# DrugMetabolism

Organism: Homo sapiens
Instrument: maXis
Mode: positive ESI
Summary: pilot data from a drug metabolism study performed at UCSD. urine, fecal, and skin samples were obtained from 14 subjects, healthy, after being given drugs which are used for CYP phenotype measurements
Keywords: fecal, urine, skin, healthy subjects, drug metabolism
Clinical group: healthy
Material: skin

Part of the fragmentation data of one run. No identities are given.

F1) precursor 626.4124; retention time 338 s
Mass, I(rel)
622.032, 5
623.032, 100
624.036, 19
626.412, 18

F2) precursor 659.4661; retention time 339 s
Mass, I(rel)
81.025, 47
117.087, 97
175.134, 95
186.123, 85
215.145, 100
233.175, 69
244.166, 61
273.185, 50
302.207, 36
657.488, 64

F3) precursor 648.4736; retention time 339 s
Mass, I(rel)
108.082, 10
115.073, 5
117.087, 11
137.104, 5
175.132, 16
204.154, 15
233.172, 12
291.219, 5
337.105, 100
338.110, 10

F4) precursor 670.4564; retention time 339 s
Mass, I(rel)
149.056, 2
244.164, 2
325.200, 2
365.149, 2
667.391, 6
667.477, 8
667.796, 3
668.127, 5
668.473, 4
670.455, 100

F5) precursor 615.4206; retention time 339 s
Mass, I(rel)
115.077, 37
177.112, 32
200.123, 36
229.140, 45
258.164, 41
261.130, 37
612.455, 41
612.917, 40
613.421, 100
613.463, 91

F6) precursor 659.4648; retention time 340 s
Mass, I(rel)
99.076, 44
117.087, 77
157.098, 53
175.132, 71
186.122, 100
215.144, 67
244.166, 75
302.204, 42
447.289, 66
657.488, 91

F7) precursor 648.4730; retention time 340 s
Mass, I(rel)
108.082, 15
117.089, 23
137.104, 20
157.119, 10
166.126, 13
175.129, 24
204.154, 14
233.175, 25
291.215, 10
337.105, 100

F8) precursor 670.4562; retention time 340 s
Mass, I(rel)
175.123, 2
215.154, 2
667.450, 7
667.516, 2
667.788, 4
667.973, 2
668.124, 2
668.481, 5
668.795, 3
670.455, 100

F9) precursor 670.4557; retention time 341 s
Mass, I(rel)
117.095, 2
365.137, 2
667.408, 4
667.458, 8
667.500, 4
667.781, 6
667.988, 2
668.118, 5
668.467, 5
670.456, 100

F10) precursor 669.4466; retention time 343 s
Mass, I(rel)
87.038, 8
171.098, 7
227.128, 8
365.134, 11
666.451, 9
667.348, 7
667.451, 40
667.517, 24
667.788, 26
669.445, 100

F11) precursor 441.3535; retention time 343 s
Mass, I(rel)
223.165, 5
279.224, 5
340.675, 5
423.324, 8
424.326, 10
425.378, 7
427.357, 8
438.342, 6
439.346, 18
441.356, 100

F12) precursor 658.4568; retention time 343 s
Mass, I(rel)
115.069, 20
117.087, 30
175.128, 24
185.115, 40
214.135, 40
329.191, 21
467.314, 22
655.431, 100
655.933, 69
656.432, 25

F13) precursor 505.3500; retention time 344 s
Mass, I(rel)
123.057, 4
331.211, 3
385.308, 4
412.374, 4
427.341, 4
470.381, 3
491.398, 3
502.350, 7
503.341, 11
505.348, 100

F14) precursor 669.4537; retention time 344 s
Mass, I(rel)
227.126, 22
415.235, 19
483.371, 27
484.368, 23
653.463, 36
666.463, 20
667.449, 88
667.503, 43
667.789, 53
669.447, 100

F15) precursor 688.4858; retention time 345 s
Mass, I(rel)
81.026, 46
117.087, 100
157.106, 30
175.131, 32
186.126, 62
215.142, 94
244.164, 50
685.442, 65
685.490, 58
686.477, 48

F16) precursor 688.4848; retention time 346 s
Mass, I(rel)
117.087, 34
157.102, 20
175.130, 47
186.122, 100
215.142, 45
244.166, 40
389.249, 20
447.292, 35
621.423, 28
685.451, 21

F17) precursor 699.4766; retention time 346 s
Mass, I(rel)
227.124, 2
244.166, 2
337.107, 6
643.482, 2
696.474, 2
696.957, 2
697.458, 3
697.508, 5
697.557, 5
699.477, 100

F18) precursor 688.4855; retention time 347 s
Mass, I(rel)
81.025, 35
117.086, 66
157.102, 45
175.129, 70
186.120, 68
215.143, 100
244.164, 71
447.291, 46
686.453, 41
686.954, 36

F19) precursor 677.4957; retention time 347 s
Mass, I(rel)
108.081, 28
117.087, 28
137.104, 32
166.125, 12
175.130, 38
233.174, 19
337.105, 44
338.109, 11
365.136, 100
366.139, 14

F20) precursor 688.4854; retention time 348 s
Mass, I(rel)
117.086, 37
157.100, 31
175.131, 50
186.123, 100
215.144, 53
244.166, 71
273.186, 69
389.252, 29
686.449, 91
686.953, 81

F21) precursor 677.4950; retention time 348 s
Mass, I(rel)
108.083, 16
117.088, 17
137.103, 23
166.127, 14
175.132, 30
204.154, 15
233.173, 28
337.104, 42
365.137, 100
366.140, 22

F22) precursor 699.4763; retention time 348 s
Mass, I(rel)
244.163, 2
302.212, 2
337.104, 4
423.154, 1
696.461, 2
696.499, 2
696.991, 1
697.502, 3
697.550, 2
699.476, 100

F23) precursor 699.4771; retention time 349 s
Mass, I(rel)
273.183, 2
302.197, 1
337.104, 3
696.467, 1
696.503, 1
696.976, 1
697.474, 2
697.512, 2
697.545, 4
699.477, 100

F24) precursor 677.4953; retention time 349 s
Mass, I(rel)
108.083, 18
117.087, 30
137.107, 16
166.126, 12
175.131, 35
204.154, 16
233.175, 30
337.104, 56
365.137, 100
366.140, 19

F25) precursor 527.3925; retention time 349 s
Mass, I(rel)
207.005, 6
243.213, 8
251.148, 6
341.302, 9
492.850, 7
524.287, 9
524.396, 11
524.865, 17
525.417, 31
527.389, 100

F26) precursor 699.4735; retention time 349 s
Mass, I(rel)
117.087, 3
243.153, 2
273.183, 3
331.231, 3
695.995, 2
696.422, 2
697.001, 3
697.493, 5
697.559, 4
699.475, 100

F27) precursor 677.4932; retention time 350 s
Mass, I(rel)
108.081, 23
115.071, 11
117.086, 27
175.131, 34
204.153, 12
233.173, 17
337.105, 54
338.108, 10
365.136, 100
366.140, 24

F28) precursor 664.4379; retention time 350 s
Mass, I(rel)
87.038, 26
117.088, 35
175.134, 20
337.103, 16
365.141, 32
467.815, 18
661.380, 15
661.471, 18
662.453, 39
664.441, 100

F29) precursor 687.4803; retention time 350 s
Mass, I(rel)
81.026, 25
115.072, 36
185.115, 77
186.123, 46
214.131, 27
233.174, 25
243.160, 25
684.451, 97
684.958, 100
685.454, 53

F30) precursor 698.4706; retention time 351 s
Mass, I(rel)
175.127, 7
186.119, 8
337.116, 7
593.327, 8
695.395, 10
695.527, 8
696.403, 9
696.487, 11
696.554, 8
698.467, 100

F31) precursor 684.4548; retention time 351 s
Mass, I(rel)
115.072, 11
185.115, 11
214.134, 12
366.135, 17
367.139, 12
680.939, 39
681.445, 21
681.497, 15
681.941, 18
684.452, 100

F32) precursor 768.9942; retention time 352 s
Mass, I(rel)
108.081, 11
117.087, 24
137.105, 12
159.134, 11
175.130, 18
224.167, 11
337.109, 14
766.012, 15
766.526, 13
768.994, 100

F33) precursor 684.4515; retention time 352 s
Mass, I(rel)
297.022, 13
338.107, 8
365.135, 10
366.138, 10
367.137, 17
680.940, 36
681.445, 14
681.938, 11
682.458, 9
684.451, 100

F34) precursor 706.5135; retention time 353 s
Mass, I(rel)
157.123, 13
175.131, 45
233.174, 22
262.193, 11
337.103, 14
365.137, 100
366.142, 27
702.953, 84
703.458, 36
703.527, 16

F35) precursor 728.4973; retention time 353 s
Mass, I(rel)
337.104, 100
338.109, 13
724.468, 11
724.972, 19
725.391, 5
725.466, 15
725.980, 7
726.469, 6
726.868, 5
728.497, 97

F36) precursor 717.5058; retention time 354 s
Mass, I(rel)
117.088, 93
157.102, 52
175.130, 57
186.122, 100
215.145, 58
233.175, 56
244.164, 84
273.185, 76
389.254, 49
505.335, 43

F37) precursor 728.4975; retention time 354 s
Mass, I(rel)
337.104, 100
338.106, 19
724.967, 11
725.470, 7
728.498, 86

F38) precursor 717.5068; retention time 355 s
Mass, I(rel)
115.073, 39
117.087, 64
175.129, 46
186.122, 89
215.144, 84
233.174, 63
244.164, 100
273.185, 75
389.252, 41
447.292, 52

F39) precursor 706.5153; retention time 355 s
Mass, I(rel)
108.081, 40
117.087, 54
166.127, 27
175.132, 100
204.156, 21
233.175, 45
262.200, 24
365.136, 62
702.956, 39
703.455, 33

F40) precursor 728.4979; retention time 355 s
Mass, I(rel)
215.144, 2
337.105, 14
338.110, 3
724.964, 8
725.474, 6
725.560, 2
725.969, 2
726.024, 3
726.509, 2
728.496, 100

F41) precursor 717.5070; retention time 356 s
Mass, I(rel)
117.087, 100
186.124, 89
215.144, 88
233.174, 45
244.165, 76
273.190, 57
302.210, 51
389.251, 46
447.293, 50
505.336, 47

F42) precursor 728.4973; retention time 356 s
Mass, I(rel)
101.095, 2
302.212, 1
337.099, 1
724.958, 3
724.991, 2
725.471, 4
725.967, 2
726.018, 2
726.462, 1
728.496, 100

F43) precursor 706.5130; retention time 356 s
Mass, I(rel)
108.082, 74
117.087, 100
137.103, 52
166.124, 42
175.130, 68
204.152, 36
233.174, 76
291.218, 42
365.136, 75
703.531, 36

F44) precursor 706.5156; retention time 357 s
Mass, I(rel)
99.076, 42
108.082, 82
117.087, 82
137.104, 59
175.131, 75
204.154, 49
233.174, 81
262.195, 37
365.137, 100
703.533, 45

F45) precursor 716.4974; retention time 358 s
Mass, I(rel)
115.070, 19
117.089, 24
185.113, 30
215.143, 19
244.165, 30
302.207, 21
713.473, 89
713.976, 100
714.478, 47
714.977, 21

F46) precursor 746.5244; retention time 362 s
Mass, I(rel)
117.087, 46
157.099, 41
175.128, 39
186.121, 70
215.143, 98
244.165, 52
273.186, 61
302.208, 100
331.225, 37
746.534, 45

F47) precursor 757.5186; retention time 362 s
Mass, I(rel)
101.093, 3
117.088, 4
175.132, 8
445.226, 3
755.000, 3
755.239, 3
755.496, 3
755.543, 3
755.584, 3
757.517, 100

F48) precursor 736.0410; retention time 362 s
Mass, I(rel)
108.082, 39
115.072, 21
117.086, 68
157.118, 26
166.122, 27
175.130, 100
233.173, 55
291.214, 53
407.304, 21
733.540, 54

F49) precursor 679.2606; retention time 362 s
Mass, I(rel)
337.104, 48
338.108, 10
365.135, 100
366.138, 27
677.457, 9

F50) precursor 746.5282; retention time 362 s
Mass, I(rel)
117.088, 66
175.131, 64
186.123, 100
215.143, 57
244.166, 67
273.189, 79
302.209, 51
447.294, 53
505.336, 49
621.419, 48

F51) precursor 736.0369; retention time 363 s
Mass, I(rel)
108.081, 55
115.071, 26
117.087, 71
137.104, 58
166.124, 38
175.131, 66
204.155, 35
233.174, 100
262.197, 37
291.218, 42

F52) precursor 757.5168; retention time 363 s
Mass, I(rel)
108.079, 2
117.087, 6
175.131, 2
233.174, 2
273.187, 2
445.233, 2
517.392, 1
755.039, 2
755.524, 4
757.518, 100

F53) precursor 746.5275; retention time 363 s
Mass, I(rel)
99.075, 36
117.088, 86
157.100, 37
175.132, 57
186.122, 100
215.143, 63
244.165, 95
273.187, 94
302.207, 57
563.373, 43

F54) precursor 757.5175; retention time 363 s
Mass, I(rel)
99.079, 2
117.086, 3
175.132, 2
233.172, 2
337.099, 2
754.480, 1
754.552, 1
755.035, 5
755.514, 4
757.517, 100

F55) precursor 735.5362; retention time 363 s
Mass, I(rel)
101.090, 29
108.081, 68
117.087, 68
137.103, 100
166.128, 40
175.131, 86
204.152, 64
233.173, 85
262.197, 43
291.216, 29

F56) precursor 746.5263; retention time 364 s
Mass, I(rel)
81.026, 34
117.088, 66
157.101, 41
175.131, 49
186.122, 95
215.145, 100
244.164, 93
273.186, 70
302.207, 48
447.295, 39

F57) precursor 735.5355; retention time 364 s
Mass, I(rel)
99.076, 33
108.083, 70
115.071, 32
117.087, 79
137.104, 51
166.127, 39
175.131, 82
204.155, 39
233.174, 100
291.215, 30

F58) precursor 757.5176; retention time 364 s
Mass, I(rel)
117.089, 2
157.119, 1
173.114, 1
175.131, 3
186.123, 1
233.172, 2
273.184, 2
755.043, 2
755.555, 2
757.517, 100

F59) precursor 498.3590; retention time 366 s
Mass, I(rel)
155.104, 17
201.072, 15
466.341, 100
466.841, 63
467.332, 56
467.841, 20
468.336, 19
475.353, 27
475.841, 26
476.353, 21

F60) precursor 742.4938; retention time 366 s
Mass, I(rel)
101.092, 15
115.070, 16
117.087, 19
175.128, 25
186.122, 20
215.144, 18
244.166, 29
429.370, 21
447.289, 15
742.499, 100
